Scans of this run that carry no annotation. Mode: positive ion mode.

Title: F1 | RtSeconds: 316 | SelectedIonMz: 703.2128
mz,intensity %
703.220,74
703.205,100
446.123,16
445.124,10
372.094,10
371.105,10

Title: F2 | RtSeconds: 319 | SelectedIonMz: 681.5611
mz,intensity %
681.569,61
681.562,100
679.420,11
672.972,11

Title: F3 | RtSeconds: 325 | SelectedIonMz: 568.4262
mz,intensity %
568.428,100
568.421,94
566.658,6
551.435,6
550.407,6
476.354,6

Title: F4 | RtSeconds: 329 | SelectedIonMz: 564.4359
mz,intensity %
564.439,100
564.429,60
104.108,5
89.118,5

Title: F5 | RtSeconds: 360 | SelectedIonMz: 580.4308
mz,intensity %
580.439,85
580.433,100
545.489,10
520.243,5
504.899,5
503.858,5
498.838,5
495.816,5
491.941,5
474.804,5
454.802,5
184.071,5
132.135,5

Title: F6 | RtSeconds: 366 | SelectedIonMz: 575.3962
mz,intensity %
575.398,100
540.241,4
531.964,4
531.215,4
516.136,4
513.853,4
509.481,4
490.122,4
487.935,4
474.299,4
469.928,4
59.061,4

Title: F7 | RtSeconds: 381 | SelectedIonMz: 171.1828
mz,intensity %
171.183,100
108.999,50
90.011,50
89.076,100
89.074,100
89.070,100
72.047,100
55.056,50

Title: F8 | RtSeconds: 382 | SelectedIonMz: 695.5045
mz,intensity %
695.508,100
695.496,69
673.514,5
636.457,5

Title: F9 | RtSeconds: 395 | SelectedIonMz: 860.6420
mz,intensity %
860.643,100
860.635,44
858.005,6
857.893,6
842.523,6
741.502,6
736.923,6
733.073,6
731.785,6
717.322,6
413.001,6
397.244,6

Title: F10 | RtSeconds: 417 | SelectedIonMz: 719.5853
mz,intensity %
719.593,87
719.578,100
587.948,6
586.164,6
585.381,6
551.885,6
551.729,6
465.377,6
465.341,6
184.080,19
184.068,12

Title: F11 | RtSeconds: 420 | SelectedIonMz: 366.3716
mz,intensity %
366.371,100
88.119,51
88.116,69
88.114,98
88.111,93
88.076,9

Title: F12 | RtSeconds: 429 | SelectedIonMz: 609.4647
mz,intensity %
609.946,5
609.880,5
609.646,5
609.611,5
609.520,17
609.503,11
609.496,28
609.486,33
609.479,50
609.472,100
609.458,72
609.447,45
609.398,17
609.346,11

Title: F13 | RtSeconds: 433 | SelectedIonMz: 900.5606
mz,intensity %
900.565,100
900.552,75
883.563,14
883.534,34
883.521,36
883.513,14
623.518,29
623.511,40
623.504,47
623.497,47

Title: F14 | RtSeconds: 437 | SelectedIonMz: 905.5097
mz,intensity %
905.516,74
905.507,62
905.499,100
896.618,8

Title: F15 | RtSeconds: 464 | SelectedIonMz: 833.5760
mz,intensity %
833.582,81
833.573,100
775.572,20
775.548,13
184.077,6

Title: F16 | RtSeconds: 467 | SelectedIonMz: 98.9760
mz,intensity %
98.977,100
98.973,67
96.999,4
58.068,6
55.007,4
54.996,10
54.988,14

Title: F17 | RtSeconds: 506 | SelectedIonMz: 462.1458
mz,intensity %
462.146,100
462.140,54
445.127,54
445.118,83
445.109,46
429.088,25
429.079,25
341.018,21
341.012,17

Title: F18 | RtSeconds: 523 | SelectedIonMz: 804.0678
mz,intensity %
746.577,76
746.558,100
745.539,100
716.568,49
185.073,24

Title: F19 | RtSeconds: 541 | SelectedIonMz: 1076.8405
mz,intensity %
1076.851,53
1076.842,65
1076.828,100
733.572,14
733.545,12
725.554,23
725.543,12
725.524,6

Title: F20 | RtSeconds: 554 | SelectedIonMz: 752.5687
mz,intensity %
752.577,71
752.569,100
752.561,62
735.546,2
693.664,2
693.482,2
657.893,2
293.948,2

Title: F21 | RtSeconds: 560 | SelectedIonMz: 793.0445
mz,intensity %
793.037,60
782.568,21
781.548,26
780.529,26
759.581,35
759.566,100
759.558,91
759.546,30
759.539,30
184.073,21

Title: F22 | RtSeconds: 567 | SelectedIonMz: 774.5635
mz,intensity %
774.564,100
184.073,11

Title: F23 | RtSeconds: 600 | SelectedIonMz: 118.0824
mz,intensity %
118.085,100
118.081,83
101.115,16
86.100,41
86.097,58
86.094,50
76.045,8
72.081,25
58.073,16
58.064,8

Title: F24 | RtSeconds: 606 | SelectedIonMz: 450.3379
mz,intensity %
450.343,100
450.334,74
130.884,5
84.086,5
60.073,5
60.064,5
59.071,16
59.067,31
59.061,26

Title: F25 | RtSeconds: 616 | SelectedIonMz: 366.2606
mz,intensity %
366.263,79
366.258,52
349.273,4
88.115,100
88.111,68
59.060,8

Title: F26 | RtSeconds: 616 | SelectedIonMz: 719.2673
mz,intensity %
697.238,32
689.169,32
659.427,32
643.244,32
612.943,32
535.515,32
302.146,32
249.856,32
185.073,65
184.075,100
184.069,100

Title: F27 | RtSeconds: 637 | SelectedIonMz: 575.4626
mz,intensity %
575.465,71
575.459,100
517.124,4
516.421,4
59.063,12
59.051,4

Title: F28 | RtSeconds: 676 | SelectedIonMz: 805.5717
mz,intensity %
805.578,74
805.570,68
805.562,100
786.611,18
786.591,38

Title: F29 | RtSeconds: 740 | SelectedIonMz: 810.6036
mz,intensity %
810.604,100
810.596,90
801.619,10
752.565,16
752.550,13
361.275,6

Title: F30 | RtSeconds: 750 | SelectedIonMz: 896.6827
mz,intensity %
896.695,48
896.683,100
896.670,59
838.646,20
838.638,41
838.625,41
838.605,20
753.545,10

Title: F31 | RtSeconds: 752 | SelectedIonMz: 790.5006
mz,intensity %
790.511,100
790.495,91
385.276,33

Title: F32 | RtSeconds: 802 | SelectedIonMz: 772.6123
mz,intensity %
772.617,100
772.610,72
737.561,3
714.374,3
711.534,3
710.641,3
690.722,3
676.305,3
177.108,3

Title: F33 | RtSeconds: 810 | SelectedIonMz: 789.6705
mz,intensity %
789.677,100
627.587,9
184.069,5

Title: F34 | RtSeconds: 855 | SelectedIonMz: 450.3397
mz,intensity %
450.345,100
450.333,78
60.065,9
59.068,24
59.060,15

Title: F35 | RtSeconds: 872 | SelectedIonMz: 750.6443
mz,intensity %
750.662,41
750.654,46
750.646,83
750.638,100
750.627,79
750.619,100
750.604,58
750.596,31
750.588,26
750.565,21
750.553,26
750.538,26
750.499,21
750.395,10

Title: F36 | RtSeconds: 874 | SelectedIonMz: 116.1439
mz,intensity %
116.144,100
74.099,14
72.081,1

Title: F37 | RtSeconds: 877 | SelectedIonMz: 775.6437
mz,intensity %
775.649,52
775.641,100
757.623,4
714.194,4
714.001,4
698.162,4
673.593,4
657.269,4
616.624,4
59.061,4
58.891,4

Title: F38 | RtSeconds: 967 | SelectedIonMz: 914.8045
mz,intensity %
914.870,32
914.857,37
914.840,46
914.831,100
914.819,59
914.806,50
914.797,59
914.784,28
914.776,28
914.750,23
914.699,13
914.682,18
914.656,23
914.515,18

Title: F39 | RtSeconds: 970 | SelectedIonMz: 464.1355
mz,intensity %
464.138,100
464.129,59
447.132,59
447.120,76
447.114,70
447.108,59
447.102,59
431.083,23
74.098,41

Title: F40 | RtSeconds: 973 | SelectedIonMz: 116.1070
mz,intensity %
74.098,100
72.082,6

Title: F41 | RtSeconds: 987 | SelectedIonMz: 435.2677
mz,intensity %
435.273,90
435.267,100
377.194,10
179.026,25
179.020,10
157.084,10
59.067,10
59.061,5

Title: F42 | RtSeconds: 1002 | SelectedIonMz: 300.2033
mz,intensity %
300.206,100
284.910,5
283.264,5
283.176,83
283.172,95
283.164,33
242.045,22
177.112,17
133.084,17

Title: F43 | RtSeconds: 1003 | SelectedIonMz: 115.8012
mz,intensity %
74.098,100
72.084,4

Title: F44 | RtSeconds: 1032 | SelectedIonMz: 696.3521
mz,intensity %
696.519,15
696.504,11
696.400,22
696.377,63
696.366,100
696.359,85
696.351,59
696.344,55
696.333,37
696.307,11
696.198,22
696.165,15
696.124,15
696.083,8

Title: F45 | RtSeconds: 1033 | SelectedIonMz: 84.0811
mz,intensity %
84.082,100
84.080,50
67.056,4
56.067,4

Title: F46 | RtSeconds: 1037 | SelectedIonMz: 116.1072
mz,intensity %
74.098,100
72.083,4

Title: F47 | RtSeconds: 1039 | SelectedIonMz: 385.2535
mz,intensity %
385.252,100
59.064,50

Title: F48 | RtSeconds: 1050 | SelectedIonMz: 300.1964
mz,intensity %
300.197,73
283.196,20
283.189,35
283.182,84
283.177,69
283.170,100
283.160,23
242.035,11
133.082,11
89.062,11

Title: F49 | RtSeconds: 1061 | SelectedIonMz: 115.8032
mz,intensity %
74.098,100
72.082,5

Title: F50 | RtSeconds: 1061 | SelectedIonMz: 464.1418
mz,intensity %
464.148,70
464.139,70
447.124,100
447.112,76
447.106,59
447.100,30
431.080,30
429.088,23

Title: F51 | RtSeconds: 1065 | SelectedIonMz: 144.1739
mz,intensity %
144.173,100
102.095,20
102.092,25
102.088,30
85.001,10
60.061,10
60.048,20
59.061,5

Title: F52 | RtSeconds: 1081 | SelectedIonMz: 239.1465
mz,intensity %
239.144,100
222.089,3
221.151,3
221.111,3
221.021,3
219.794,3
197.086,6
177.110,9
169.101,6
163.074,11
155.086,6
151.097,6
133.083,6
84.080,6

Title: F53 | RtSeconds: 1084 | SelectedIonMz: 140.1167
mz,intensity %
140.117,100
99.091,14
98.977,38
98.973,29
98.070,9
97.073,9
58.071,9

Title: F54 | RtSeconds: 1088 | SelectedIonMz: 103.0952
mz,intensity %
103.092,100
61.083,8
61.052,16
61.047,16
60.083,16
60.048,28

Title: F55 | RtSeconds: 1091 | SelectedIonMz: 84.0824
mz,intensity %
84.084,100
84.081,58
84.077,88
84.051,5

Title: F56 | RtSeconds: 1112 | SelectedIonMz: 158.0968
mz,intensity %
158.100,8
140.000,8
98.983,16
98.978,70
98.974,100
97.998,5
97.988,5

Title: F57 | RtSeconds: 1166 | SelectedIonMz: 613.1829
mz,intensity %
613.187,77
613.176,100
596.318,4
596.136,4
595.063,4
595.008,4
591.354,4
590.910,4
590.852,4
582.290,4
580.104,4
569.161,9
357.065,9
356.062,9

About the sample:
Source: Homo sapiens
Study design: Plasma lipidomics of women with cervical intraepithelial neoplasia grades 1 and 2/3, cervical cancer, and healthy controls. The study asks how plasma lipids change along progression from normal to precancer to cancer.
Preparation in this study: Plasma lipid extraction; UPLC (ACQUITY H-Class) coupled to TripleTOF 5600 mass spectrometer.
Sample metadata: clinical group: healthy control; material: plasma
Dataset: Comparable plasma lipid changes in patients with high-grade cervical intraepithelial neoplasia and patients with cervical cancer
